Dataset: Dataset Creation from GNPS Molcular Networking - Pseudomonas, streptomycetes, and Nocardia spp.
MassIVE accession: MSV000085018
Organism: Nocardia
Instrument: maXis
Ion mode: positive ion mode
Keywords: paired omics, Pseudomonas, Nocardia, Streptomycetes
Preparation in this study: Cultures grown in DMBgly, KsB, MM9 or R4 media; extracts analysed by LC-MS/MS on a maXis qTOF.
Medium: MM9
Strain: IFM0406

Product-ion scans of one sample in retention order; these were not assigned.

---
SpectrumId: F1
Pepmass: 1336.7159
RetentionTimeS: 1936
x: [95.0491, 125.0963, 253.1440, 283.1545, 401.2544, 487.2704, 505.2812, 507.3325, 523.2903, 525.3430, 543.3536, 544.3560, 617.3702, 653.3911, 671.4007, 672.4050, 723.4469, 741.4581, 742.4623, 759.4688, 760.4727, 777.4788, 778.4833, 795.4893, 796.4921, 813.5002, 814.5041, 815.5054]
relInt: [108, 295, 113, 110, 135, 86, 91, 80, 221, 127, 353, 166, 105, 107, 429, 200, 86, 143, 85, 222, 120, 275, 138, 286, 136, 999, 510, 164]

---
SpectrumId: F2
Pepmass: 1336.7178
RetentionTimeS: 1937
x: [95.0492, 125.0963, 253.1438, 283.1543, 401.2545, 487.2697, 505.2802, 507.3329, 523.2909, 525.3430, 543.3532, 544.3564, 617.3687, 635.3788, 653.3900, 671.4011, 672.4041, 723.4480, 741.4581, 759.4694, 760.4721, 777.4788, 778.4830, 795.4901, 796.4929, 813.5010, 814.5042, 815.5065]
relInt: [122, 293, 97, 110, 143, 77, 84, 79, 205, 89, 254, 105, 114, 80, 110, 430, 209, 94, 140, 193, 102, 236, 128, 283, 150, 999, 483, 161]

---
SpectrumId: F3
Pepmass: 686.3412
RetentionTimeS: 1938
x: [95.0492, 291.1542, 300.1595, 417.2227, 418.2388, 426.2271, 426.7289, 435.2327, 435.7347, 436.2378, 444.2378, 444.7403, 445.2411, 453.2436, 453.7453, 454.2468, 525.2378]
relInt: [335, 65, 55, 80, 64, 227, 85, 332, 140, 43, 405, 200, 54, 999, 496, 142, 51]

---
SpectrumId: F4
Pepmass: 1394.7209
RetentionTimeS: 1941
x: [95.0486, 125.0965, 283.1548, 284.1577, 401.2546, 523.2907, 543.3533, 544.3553, 599.3580, 671.3991, 672.4041, 739.4127, 759.4688, 760.4724, 777.4818, 778.4864, 795.4874, 796.4924, 813.5004, 814.5038, 815.5080, 816.5083, 853.4875, 871.5014, 1376.6946, 1377.6991, 1378.6926, 1394.7059]
relInt: [155, 200, 107, 116, 103, 130, 226, 148, 128, 324, 205, 115, 144, 125, 189, 140, 240, 154, 720, 487, 346, 137, 112, 215, 201, 172, 121, 999]

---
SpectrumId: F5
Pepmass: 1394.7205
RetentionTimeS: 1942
x: [95.0492, 125.0959, 283.1556, 523.2894, 543.3529, 544.3574, 671.4014, 672.4063, 739.4119, 741.4562, 759.4707, 760.4714, 761.4810, 777.4800, 778.4812, 795.4891, 796.4904, 813.5013, 814.5021, 815.5076, 816.5093, 853.4830, 871.5024, 872.5074, 1376.6912, 1377.6913, 1378.6989, 1394.7061]
relInt: [97, 162, 71, 70, 94, 70, 186, 134, 97, 60, 97, 78, 78, 159, 63, 157, 121, 543, 363, 270, 69, 63, 230, 106, 190, 180, 99, 999]

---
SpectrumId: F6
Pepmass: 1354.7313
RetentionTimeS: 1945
x: [95.0491, 125.0963, 253.1438, 283.1542, 469.2582, 487.2700, 505.2807, 523.2910, 617.3697, 635.3801, 653.3909, 671.4013, 689.4115, 723.4478, 724.4501, 741.4581, 742.4619, 759.4694, 760.4721, 777.4789, 778.4828, 795.4896, 796.4934, 797.4983, 813.5005, 814.5038, 815.5073, 831.5115]
relInt: [188, 191, 110, 178, 126, 203, 254, 323, 125, 109, 106, 270, 135, 210, 116, 358, 173, 509, 256, 603, 298, 725, 340, 110, 999, 511, 157, 196]

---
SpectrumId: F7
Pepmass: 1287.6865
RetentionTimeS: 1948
x: [95.0491, 125.0963, 241.1801, 253.1441, 283.1541, 347.2221, 355.2485, 401.2534, 487.2707, 489.3226, 505.2812, 507.3339, 523.2921, 525.3435, 543.3535, 544.3573, 617.3691, 635.3815, 653.3907, 671.4003, 672.4052, 723.4470, 741.4583, 759.4685, 777.4793, 795.4894, 813.5011, 814.5045]
relInt: [329, 674, 159, 305, 234, 127, 125, 504, 121, 157, 142, 212, 251, 380, 999, 379, 178, 146, 144, 459, 120, 124, 189, 234, 279, 223, 621, 282]

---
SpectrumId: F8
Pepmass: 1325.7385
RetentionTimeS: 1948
x: [95.0493, 125.0961, 253.1435, 283.1543, 487.2697, 505.2808, 523.2915, 537.3071, 543.3530, 599.3589, 617.3686, 635.3798, 653.3906, 671.4007, 685.4153, 723.4470, 741.4583, 751.4642, 759.4694, 773.4835, 777.4799, 791.4963, 795.4902, 809.5050, 813.5007, 814.5030, 827.5164, 828.5197]
relInt: [169, 270, 78, 164, 94, 81, 236, 97, 143, 73, 106, 93, 104, 477, 127, 94, 135, 70, 214, 64, 237, 75, 263, 90, 999, 131, 258, 141]

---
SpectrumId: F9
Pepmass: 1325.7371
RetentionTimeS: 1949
x: [95.0493, 125.0963, 253.1439, 283.1548, 401.2542, 487.2703, 505.2806, 523.2917, 537.3071, 543.3533, 617.3694, 635.3808, 653.3906, 671.4016, 685.4169, 723.4476, 741.4578, 751.4636, 759.4693, 773.4854, 777.4789, 791.4955, 795.4900, 809.5059, 813.5012, 814.5038, 827.5160, 828.5197]
relInt: [252, 326, 108, 215, 97, 100, 96, 225, 124, 174, 133, 81, 130, 531, 166, 107, 164, 89, 239, 84, 270, 97, 291, 104, 999, 163, 331, 180]

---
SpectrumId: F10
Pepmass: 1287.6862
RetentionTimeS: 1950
x: [95.0493, 125.0963, 223.1692, 241.1792, 253.1436, 283.1538, 347.2226, 401.2537, 487.2698, 505.2799, 507.3317, 523.2915, 525.3438, 543.3535, 544.3574, 617.3702, 635.3792, 653.3912, 671.4012, 672.4040, 723.4470, 741.4596, 759.4689, 775.4621, 777.4781, 795.4896, 813.5001, 814.5034]
relInt: [323, 754, 173, 170, 393, 272, 205, 582, 247, 206, 305, 325, 331, 999, 363, 217, 219, 220, 539, 217, 188, 181, 281, 176, 348, 402, 904, 357]

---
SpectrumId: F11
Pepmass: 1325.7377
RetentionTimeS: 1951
x: [95.0492, 125.0961, 253.1436, 283.1545, 401.2539, 487.2706, 505.2799, 523.2917, 537.3072, 543.3542, 599.3587, 617.3689, 635.3793, 653.3901, 671.4008, 672.4050, 685.4174, 723.4479, 741.4590, 759.4688, 777.4792, 791.4947, 795.4888, 809.5067, 813.4998, 814.5046, 827.5162, 828.5210]
relInt: [287, 346, 136, 232, 101, 160, 125, 276, 100, 228, 106, 170, 102, 137, 522, 144, 131, 115, 161, 226, 292, 100, 311, 106, 999, 245, 322, 171]

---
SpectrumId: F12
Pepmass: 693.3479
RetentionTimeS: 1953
x: [95.0491, 96.0525, 239.0531, 418.2379, 426.2277, 426.7285, 433.2693, 435.2334, 435.7342, 444.2387, 444.7383, 651.3058]
relInt: [999, 61, 42, 62, 260, 148, 44, 194, 83, 121, 78, 64]

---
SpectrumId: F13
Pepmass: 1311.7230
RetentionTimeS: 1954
x: [95.0492, 125.0963, 253.1440, 283.1543, 401.2539, 505.2798, 523.2910, 525.3426, 543.3534, 544.3564, 617.3691, 635.3793, 653.3901, 671.4009, 672.4038, 723.4472, 741.4578, 742.4612, 751.4631, 759.4687, 760.4716, 777.4787, 778.4825, 795.4894, 796.4929, 813.5002, 814.5038, 815.5062]
relInt: [165, 327, 80, 108, 114, 74, 185, 85, 285, 88, 126, 87, 118, 475, 184, 107, 168, 73, 74, 220, 111, 293, 134, 301, 149, 999, 469, 148]

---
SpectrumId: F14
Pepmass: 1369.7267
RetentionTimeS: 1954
x: [95.0493, 125.0960, 283.1554, 487.2691, 505.2799, 523.2904, 543.3533, 617.3691, 653.3901, 671.4018, 672.4053, 705.4377, 723.4474, 741.4566, 742.4610, 759.4690, 760.4718, 777.4793, 778.4833, 779.4857, 795.4894, 796.4940, 813.5003, 814.5036, 815.5070, 1351.7023, 1352.7073, 1369.7131]
relInt: [113, 157, 106, 96, 138, 159, 109, 102, 77, 367, 156, 84, 153, 231, 111, 345, 162, 407, 232, 70, 399, 227, 999, 501, 199, 191, 149, 973]

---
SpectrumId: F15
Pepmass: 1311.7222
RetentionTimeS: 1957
x: [95.0491, 125.0962, 253.1437, 283.1541, 487.2695, 505.2798, 523.2906, 524.2942, 543.3531, 599.3584, 617.3686, 635.3792, 653.3898, 671.4003, 672.4041, 723.4467, 741.4578, 742.4611, 751.4633, 759.4683, 760.4715, 777.4792, 778.4825, 795.4897, 796.4927, 813.5000, 814.5034, 815.5062]
relInt: [184, 268, 63, 109, 72, 75, 173, 61, 136, 62, 111, 79, 112, 456, 191, 99, 153, 80, 72, 226, 109, 284, 141, 306, 150, 999, 492, 149]

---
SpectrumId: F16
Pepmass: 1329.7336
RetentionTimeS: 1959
x: [95.0492, 125.0962, 283.1541, 487.2694, 505.2803, 523.2906, 524.2946, 599.3584, 617.3687, 635.3796, 653.3901, 671.4007, 672.4041, 723.4466, 741.4579, 742.4609, 751.4632, 759.4683, 760.4716, 777.4792, 778.4825, 795.4894, 796.4932, 813.4998, 814.5036, 815.5065, 1274.7046]
relInt: [94, 138, 64, 52, 56, 152, 41, 45, 77, 52, 86, 386, 132, 78, 121, 53, 75, 188, 79, 239, 99, 277, 106, 999, 394, 90, 49]

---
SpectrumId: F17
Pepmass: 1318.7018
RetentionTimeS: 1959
x: [95.0494, 125.0962, 253.1439, 283.1545, 401.2539, 487.2692, 489.3217, 505.2802, 507.3321, 523.2906, 525.3426, 526.3456, 543.3535, 544.3570, 617.3688, 653.3904, 671.4014, 672.4052, 741.4583, 759.4679, 760.4718, 777.4799, 778.4825, 795.4899, 796.4934, 813.5007, 814.5041, 815.5060]
relInt: [418, 831, 408, 256, 504, 230, 205, 202, 269, 377, 355, 203, 999, 633, 321, 217, 385, 235, 293, 384, 243, 378, 229, 405, 250, 755, 570, 262]

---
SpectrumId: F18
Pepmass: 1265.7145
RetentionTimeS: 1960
x: [95.0494, 125.0961, 213.1850, 283.1541, 315.2326, 321.2426, 333.2432, 339.2535, 365.2680, 383.2784, 439.3207, 457.3316, 458.3354, 475.3420, 476.3455, 493.3535, 494.3566, 549.3560, 567.3667, 691.4579, 692.4608, 709.4688, 710.4699, 727.4812, 728.4830, 745.4903, 746.4903, 763.4988]
relInt: [490, 517, 344, 385, 329, 245, 607, 171, 264, 205, 184, 726, 217, 651, 192, 999, 354, 180, 271, 247, 168, 377, 208, 447, 216, 247, 172, 235]

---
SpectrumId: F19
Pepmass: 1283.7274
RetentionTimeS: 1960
x: [95.0494, 125.0963, 213.1851, 253.1446, 283.1544, 315.2328, 333.2428, 385.2584, 457.3316, 458.3347, 475.3426, 491.3380, 493.3529, 494.3560, 509.3474, 527.3582, 567.3699, 671.4013, 672.4044, 691.4585, 709.4689, 727.4789, 728.4821, 745.4892, 763.4977, 813.5006, 814.5037, 815.5073]
relInt: [547, 848, 272, 244, 492, 262, 450, 257, 551, 204, 497, 207, 999, 305, 227, 487, 251, 274, 239, 241, 403, 474, 256, 286, 297, 275, 354, 240]

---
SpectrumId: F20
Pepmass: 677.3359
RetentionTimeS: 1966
x: [89.0599, 95.0492, 235.1328, 253.1420, 264.0485, 272.1461, 283.1546, 291.1539, 339.1108, 383.1366, 417.2220, 418.2312, 418.7348, 426.2281, 426.7280, 427.2330, 435.2321, 435.7347, 436.2377, 444.2385, 444.7396, 445.2489, 445.7503, 446.2525, 525.2377, 659.3766, 661.3904, 662.3940]
relInt: [104, 999, 67, 60, 71, 66, 48, 176, 63, 69, 97, 172, 70, 225, 112, 130, 476, 285, 84, 508, 277, 296, 121, 53, 49, 80, 356, 79]

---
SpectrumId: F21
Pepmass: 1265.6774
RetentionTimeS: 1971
x: [95.0494, 125.0964, 223.1690, 235.1324, 253.1433, 269.1405, 283.1543, 347.2225, 365.2330, 401.2540, 471.3113, 487.2689, 489.3227, 493.3527, 507.3331, 523.2906, 525.3405, 543.3535, 544.3575, 617.3703, 635.3777, 671.4011, 741.4592, 759.4678, 777.4795, 795.4877, 813.4988, 814.5011]
relInt: [539, 950, 202, 315, 759, 177, 367, 281, 263, 481, 175, 347, 281, 200, 391, 204, 332, 999, 291, 259, 251, 458, 267, 304, 353, 201, 632, 211]

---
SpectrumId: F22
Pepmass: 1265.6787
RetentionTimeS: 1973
x: [95.0495, 125.0959, 223.1692, 235.1333, 241.1800, 253.1438, 269.1379, 271.1546, 283.1544, 347.2225, 383.2434, 401.2526, 469.2580, 471.3111, 487.2693, 489.3207, 507.3311, 523.2923, 525.3451, 543.3535, 544.3572, 617.3685, 671.4000, 741.4559, 759.4686, 777.4822, 813.5011, 814.5039]
relInt: [368, 713, 222, 247, 224, 999, 222, 185, 341, 255, 201, 521, 179, 189, 318, 380, 258, 205, 211, 787, 209, 185, 455, 204, 272, 273, 394, 226]

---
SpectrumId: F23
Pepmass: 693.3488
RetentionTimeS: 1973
x: [89.0597, 95.0492, 103.0753, 117.0912, 133.0860, 143.1071, 145.1217, 235.1325, 282.1473, 291.1538, 300.1588, 417.2210, 425.2473, 426.2272, 426.7281, 427.2285, 435.2317, 435.7338, 436.2375, 443.2318, 444.2382, 444.7391, 445.2403, 451.2452, 460.2516, 460.7522, 461.2538, 551.5027]
relInt: [125, 999, 87, 81, 73, 70, 60, 74, 60, 186, 104, 139, 63, 442, 249, 60, 895, 374, 113, 62, 983, 552, 134, 63, 477, 198, 76, 62]

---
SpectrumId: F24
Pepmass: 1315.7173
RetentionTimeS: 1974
x: [95.0491, 125.0962, 253.1437, 283.1541, 401.2537, 402.2573, 489.3217, 507.3319, 523.2906, 525.3425, 543.3530, 544.3566, 617.3690, 635.3790, 653.3899, 671.4011, 672.4042, 723.4476, 741.4576, 759.4681, 760.4708, 777.4789, 778.4826, 795.4897, 796.4929, 813.4998, 814.5042, 815.5063]
relInt: [114, 563, 171, 135, 389, 98, 121, 182, 137, 283, 999, 313, 122, 117, 113, 324, 134, 101, 152, 234, 108, 263, 134, 248, 124, 765, 358, 115]

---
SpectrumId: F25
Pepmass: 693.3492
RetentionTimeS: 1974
x: [89.0597, 95.0492, 96.0523, 235.1327, 282.1475, 291.1541, 300.1593, 408.2179, 417.2224, 417.7235, 418.2278, 426.2276, 426.7288, 427.2316, 435.2329, 435.7343, 436.2351, 436.7382, 442.2403, 444.2378, 444.7397, 445.2408, 445.7439, 451.2463, 453.2470, 460.2505, 460.7534, 461.2538]
relInt: [85, 482, 52, 45, 48, 194, 118, 60, 121, 75, 58, 429, 202, 86, 913, 409, 173, 47, 43, 999, 456, 158, 55, 99, 41, 506, 217, 62]

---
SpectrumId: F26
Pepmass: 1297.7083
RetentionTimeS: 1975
x: [95.0495, 125.0963, 253.1435, 283.1548, 401.2541, 469.2585, 487.2700, 505.2806, 507.3312, 509.3470, 523.2910, 525.3431, 543.3531, 544.3568, 617.3682, 671.4014, 723.4475, 741.4591, 759.4690, 760.4710, 761.4811, 777.4800, 778.4814, 795.4891, 796.4934, 813.5007, 814.5038, 831.5102]
relInt: [293, 636, 431, 309, 351, 198, 344, 294, 243, 210, 715, 310, 999, 323, 218, 334, 247, 349, 484, 191, 198, 431, 232, 433, 231, 804, 405, 256]

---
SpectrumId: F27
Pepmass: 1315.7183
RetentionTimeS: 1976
x: [95.0492, 125.0962, 253.1438, 283.1545, 401.2538, 402.2573, 489.3213, 507.3319, 523.2909, 525.3423, 543.3533, 544.3563, 617.3691, 635.3797, 653.3906, 671.4009, 672.4044, 723.4476, 741.4578, 759.4687, 760.4717, 777.4788, 778.4825, 795.4899, 796.4932, 813.5001, 814.5037, 815.5058]
relInt: [133, 691, 199, 151, 413, 101, 124, 198, 131, 298, 999, 345, 131, 133, 130, 361, 145, 115, 167, 271, 128, 305, 156, 291, 147, 882, 441, 133]

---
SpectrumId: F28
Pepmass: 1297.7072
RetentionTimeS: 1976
x: [95.0492, 125.0961, 253.1438, 283.1549, 401.2533, 469.2592, 487.2692, 505.2798, 507.3328, 523.2910, 524.2944, 525.3427, 543.3535, 544.3572, 617.3692, 671.4021, 723.4467, 741.4580, 742.4611, 759.4688, 760.4722, 777.4788, 778.4816, 795.4893, 796.4939, 813.5004, 814.5045, 831.5113]
relInt: [274, 713, 314, 293, 448, 170, 313, 303, 209, 654, 182, 322, 999, 304, 194, 296, 217, 312, 178, 400, 221, 427, 198, 396, 201, 784, 409, 239]

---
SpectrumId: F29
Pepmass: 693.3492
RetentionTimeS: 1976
x: [95.0492, 282.1481, 291.1539, 300.1590, 408.2180, 417.2221, 417.7244, 426.2275, 426.7286, 427.2311, 435.2326, 435.7339, 436.2361, 444.2383, 444.7397, 445.2411, 451.2462, 460.2511, 460.7528, 461.2539]
relInt: [217, 57, 133, 108, 42, 114, 67, 429, 184, 62, 878, 415, 159, 999, 478, 158, 45, 372, 180, 55]

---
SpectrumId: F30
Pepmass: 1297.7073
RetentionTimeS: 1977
x: [95.0491, 125.0963, 253.1438, 283.1544, 401.2540, 487.2691, 489.3218, 505.2803, 507.3324, 523.2908, 524.2948, 525.3428, 543.3538, 544.3571, 617.3691, 635.3799, 671.4005, 723.4483, 741.4582, 759.4688, 760.4716, 777.4790, 778.4827, 795.4897, 796.4928, 813.5005, 814.5039, 831.5121]
relInt: [205, 624, 252, 196, 414, 230, 140, 194, 206, 401, 130, 296, 999, 326, 144, 128, 266, 164, 259, 330, 187, 370, 171, 332, 163, 722, 350, 145]

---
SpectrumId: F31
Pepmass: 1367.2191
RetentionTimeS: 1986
x: [125.0963, 401.2532, 402.2578, 507.3323, 523.2908, 525.3441, 526.3458, 543.3531, 544.3572, 545.3602, 635.3794, 653.3897, 671.4013, 672.4052, 741.4584, 759.4676, 760.4708, 777.4779, 778.4829, 795.4904, 796.4926, 813.5004, 814.5037, 815.5062, 1337.6853, 1338.6866, 1353.6577, 1354.6522]
relInt: [125, 180, 53, 73, 44, 144, 44, 612, 207, 45, 54, 44, 183, 78, 71, 125, 74, 183, 101, 161, 89, 999, 507, 160, 88, 51, 55, 61]

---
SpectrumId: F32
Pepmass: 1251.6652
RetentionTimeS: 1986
x: [95.0495, 125.0964, 223.1691, 241.1810, 247.1334, 253.1435, 255.1230, 469.2580, 487.2699, 505.2804, 523.2911, 524.2939, 599.3582, 617.3698, 635.3806, 653.3917, 671.4013, 672.4051, 673.4075, 723.4470, 741.4610, 742.4595, 759.4683, 777.4786, 795.4913, 813.4999, 814.5040, 815.5059]
relInt: [292, 548, 201, 139, 152, 228, 126, 153, 224, 258, 552, 203, 162, 261, 162, 216, 794, 391, 126, 153, 203, 133, 307, 301, 257, 999, 511, 135]

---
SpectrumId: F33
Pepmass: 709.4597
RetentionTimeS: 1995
x: [260.1283, 261.1317, 376.2598, 377.2632]
relInt: [696, 127, 999, 255]

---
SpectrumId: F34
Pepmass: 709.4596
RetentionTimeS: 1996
x: [260.1283, 261.1317, 376.2598, 377.2632]
relInt: [708, 125, 999, 263]

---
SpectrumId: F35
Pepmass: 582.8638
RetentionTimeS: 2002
x: [395.2332, 395.7348, 396.2360, 404.2386, 404.7400, 415.7470, 416.2484]
relInt: [999, 458, 114, 276, 134, 89, 51]

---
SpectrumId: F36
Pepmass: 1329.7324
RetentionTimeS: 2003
x: [95.0491, 125.0961, 253.1436, 283.1545, 383.2432, 401.2537, 402.2565, 489.3212, 507.3322, 523.2909, 525.3422, 526.3465, 543.3533, 544.3568, 617.3689, 635.3793, 653.3898, 671.4005, 672.4039, 741.4583, 759.4682, 760.4728, 777.4789, 778.4817, 795.4889, 813.4995, 814.5033, 815.5068]
relInt: [98, 505, 161, 131, 92, 434, 103, 119, 204, 118, 300, 97, 999, 338, 110, 100, 95, 294, 138, 132, 195, 99, 222, 116, 186, 595, 297, 100]

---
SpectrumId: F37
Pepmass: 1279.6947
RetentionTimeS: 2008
x: [95.0490, 125.0961, 253.1437, 283.1542, 401.2542, 469.2583, 487.2690, 505.2799, 523.2908, 524.2932, 543.3528, 599.3585, 617.3687, 635.3798, 653.3896, 671.4007, 672.4039, 723.4473, 741.4566, 759.4683, 760.4717, 777.4783, 778.4818, 795.4890, 796.4917, 813.4995, 814.5035, 815.5078]
relInt: [208, 593, 299, 187, 160, 131, 232, 181, 465, 148, 300, 176, 250, 128, 230, 743, 297, 183, 231, 360, 150, 361, 203, 320, 159, 999, 465, 178]

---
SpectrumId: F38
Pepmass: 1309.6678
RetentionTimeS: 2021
x: [95.0494, 125.0960, 253.1440, 401.2534, 487.2704, 507.3321, 523.2908, 525.3433, 543.3539, 544.3565, 617.3683, 635.3798, 653.3891, 671.4004, 672.4041, 723.4482, 741.4581, 759.4681, 760.4714, 777.4788, 778.4827, 795.4897, 796.4937, 813.4998, 814.5035, 815.5081, 827.5189, 1309.6544]
relInt: [71, 250, 76, 118, 59, 66, 95, 95, 294, 86, 77, 54, 65, 219, 107, 68, 110, 144, 65, 158, 84, 162, 86, 432, 243, 63, 56, 999]

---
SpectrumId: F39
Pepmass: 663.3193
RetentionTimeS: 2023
x: [89.0596, 95.0492, 125.0961, 143.1069, 253.1436, 267.1592, 291.1547, 408.2173, 417.2220, 426.2275, 426.7291, 427.2308, 435.2326, 435.7344, 436.2364, 444.2378, 444.7395, 445.2413]
relInt: [44, 482, 50, 49, 56, 47, 85, 54, 81, 446, 191, 56, 545, 250, 72, 999, 489, 124]

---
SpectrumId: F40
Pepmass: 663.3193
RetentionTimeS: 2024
x: [89.0596, 95.0492, 96.0525, 103.0758, 125.0963, 133.0861, 143.1065, 231.1381, 235.1332, 249.1489, 253.1435, 267.1594, 283.1546, 291.1543, 383.1387, 417.2224, 417.7221, 426.2273, 426.7287, 427.2312, 435.2323, 435.7341, 436.2358, 437.1951, 444.2375, 444.7395, 445.2411]
relInt: [61, 999, 86, 60, 98, 52, 54, 48, 75, 62, 110, 130, 69, 88, 41, 107, 45, 370, 179, 58, 476, 236, 69, 40, 815, 443, 107]

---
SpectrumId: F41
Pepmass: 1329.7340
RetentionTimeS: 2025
x: [95.0491, 125.0962, 253.1435, 283.1540, 347.2218, 365.2328, 383.2429, 401.2535, 402.2572, 489.3208, 507.3321, 525.3427, 526.3461, 543.3529, 544.3565, 545.3591, 631.3835, 649.3950, 667.4037, 685.4157, 686.4196, 755.4733, 773.4835, 791.4941, 809.5060, 813.4995, 827.5156, 828.5190]
relInt: [80, 417, 148, 123, 81, 76, 89, 428, 103, 119, 195, 313, 104, 999, 344, 79, 75, 78, 76, 188, 75, 99, 118, 144, 154, 78, 419, 201]

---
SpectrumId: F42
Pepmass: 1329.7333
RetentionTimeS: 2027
x: [95.0492, 125.0961, 253.1436, 283.1543, 347.2225, 383.2429, 401.2534, 402.2573, 489.3219, 507.3321, 508.3352, 525.3427, 526.3450, 537.3062, 543.3533, 544.3563, 545.3591, 649.3953, 667.4045, 685.4171, 755.4728, 773.4834, 791.4947, 809.5044, 810.5092, 813.4998, 827.5151, 828.5190]
relInt: [102, 420, 129, 126, 74, 82, 422, 95, 117, 184, 68, 294, 103, 63, 999, 325, 77, 72, 67, 163, 76, 130, 108, 117, 67, 66, 372, 160]

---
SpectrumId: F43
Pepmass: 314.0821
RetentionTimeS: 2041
x: [84.9579, 85.1016, 133.0659, 148.0763, 149.0801, 170.9991, 174.0539, 175.0598, 176.0703, 181.1319, 186.0236, 200.1054, 204.0333, 207.0224, 214.0157, 220.0081, 222.0430, 232.0295, 235.2057, 250.0385, 251.0447, 251.0549, 252.0705, 265.1360, 268.0447, 276.0183, 294.0309, 312.0411]
relInt: [121, 145, 131, 618, 176, 157, 287, 226, 765, 147, 589, 139, 946, 157, 618, 240, 430, 258, 133, 999, 133, 117, 123, 121, 145, 279, 113, 313]

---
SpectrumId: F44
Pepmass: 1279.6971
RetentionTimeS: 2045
x: [95.0491, 125.0961, 253.1440, 283.1546, 401.2539, 487.2695, 489.3218, 505.2805, 507.3315, 523.2910, 525.3431, 543.3535, 544.3560, 599.3580, 617.3691, 635.3796, 653.3902, 671.4004, 672.4045, 723.4462, 741.4575, 759.4680, 760.4719, 777.4797, 778.4827, 795.4896, 813.5008, 814.5038]
relInt: [249, 654, 354, 217, 226, 227, 219, 165, 180, 363, 179, 534, 183, 151, 254, 188, 186, 677, 283, 180, 310, 379, 196, 399, 195, 313, 999, 447]

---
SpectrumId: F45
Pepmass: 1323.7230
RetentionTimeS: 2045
x: [95.0496, 125.0964, 283.1545, 401.2546, 489.3212, 531.2953, 543.3527, 549.3073, 567.3167, 568.3207, 661.3947, 679.4072, 697.4174, 715.4272, 716.4311, 767.4741, 785.4857, 786.4852, 795.4914, 803.4952, 813.5005, 821.5055, 822.5070, 839.5142, 840.5195, 857.5270, 858.5292, 859.5320]
relInt: [185, 437, 211, 119, 117, 127, 260, 125, 209, 113, 150, 122, 174, 664, 319, 140, 192, 117, 148, 228, 175, 273, 173, 301, 165, 999, 520, 125]

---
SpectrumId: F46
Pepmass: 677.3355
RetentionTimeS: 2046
x: [89.0594, 95.0493, 103.0755, 117.0911, 143.1061, 291.1536, 339.1122, 365.1273, 383.1380, 398.2422, 399.2466, 417.2230, 418.2322, 418.7327, 426.2273, 426.7286, 428.2435, 435.2310, 435.7332, 436.2368, 444.2374, 444.7393, 445.2405, 445.7427, 675.4091]
relInt: [67, 457, 78, 52, 51, 118, 59, 52, 82, 59, 65, 44, 68, 62, 208, 98, 44, 211, 94, 72, 999, 486, 176, 42, 41]

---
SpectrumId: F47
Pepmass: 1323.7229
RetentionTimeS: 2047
x: [95.0492, 125.0963, 283.1547, 401.2544, 513.2836, 531.2968, 543.3549, 549.3069, 567.3166, 661.3931, 671.3990, 697.4157, 715.4269, 716.4308, 767.4735, 785.4836, 795.4892, 803.4944, 804.4973, 813.5014, 814.5068, 821.5079, 822.5078, 839.5147, 840.5187, 857.5263, 858.5295, 859.5334]
relInt: [129, 362, 190, 126, 119, 118, 257, 137, 226, 150, 126, 180, 673, 303, 136, 168, 135, 201, 136, 219, 109, 202, 116, 272, 154, 999, 522, 160]

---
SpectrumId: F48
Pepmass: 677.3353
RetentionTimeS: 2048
x: [95.0491, 291.1547, 383.1382, 417.2236, 426.2283, 426.7297, 435.2323, 435.7357, 444.2378, 444.7397, 445.2414]
relInt: [145, 48, 43, 56, 181, 89, 178, 86, 999, 501, 146]

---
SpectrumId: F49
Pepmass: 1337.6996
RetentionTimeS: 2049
x: [95.0491, 125.0964, 253.1439, 283.1545, 401.2533, 489.3228, 507.3321, 525.3397, 543.3531, 544.3579, 671.4005, 672.4028, 715.4273, 741.4583, 759.4694, 760.4720, 777.4799, 778.4823, 795.4890, 796.4918, 803.4939, 813.4990, 814.5048, 815.5075, 839.5163, 857.5276, 858.5289, 1337.6857]
relInt: [68, 155, 69, 68, 69, 47, 56, 54, 159, 78, 153, 84, 76, 68, 104, 58, 110, 69, 86, 56, 46, 287, 174, 58, 52, 113, 61, 999]

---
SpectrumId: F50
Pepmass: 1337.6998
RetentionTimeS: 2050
x: [95.0491, 125.0960, 253.1433, 283.1540, 401.2538, 487.2693, 507.3314, 525.3413, 543.3530, 544.3549, 635.3785, 671.4016, 672.4030, 715.4279, 723.4471, 741.4573, 759.4666, 760.4717, 777.4780, 778.4817, 795.4885, 796.4946, 813.4996, 814.5043, 815.5051, 857.5248, 858.5286, 1337.6853]
relInt: [51, 144, 57, 43, 61, 45, 59, 48, 172, 63, 45, 123, 67, 54, 47, 51, 79, 56, 105, 72, 76, 52, 272, 162, 71, 73, 41, 999]

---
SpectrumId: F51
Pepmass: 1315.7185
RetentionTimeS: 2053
x: [95.0493, 125.0962, 253.1438, 283.1536, 401.2538, 487.2703, 489.3211, 507.3325, 523.2914, 525.3425, 526.3459, 543.3533, 544.3566, 617.3686, 635.3796, 653.3906, 671.4013, 672.4052, 723.4459, 741.4576, 759.4680, 760.4706, 777.4794, 778.4836, 795.4894, 796.4925, 813.5004, 814.5044]
relInt: [138, 532, 237, 178, 423, 110, 168, 221, 143, 330, 127, 999, 347, 138, 116, 104, 329, 126, 124, 189, 279, 137, 307, 155, 265, 137, 684, 339]
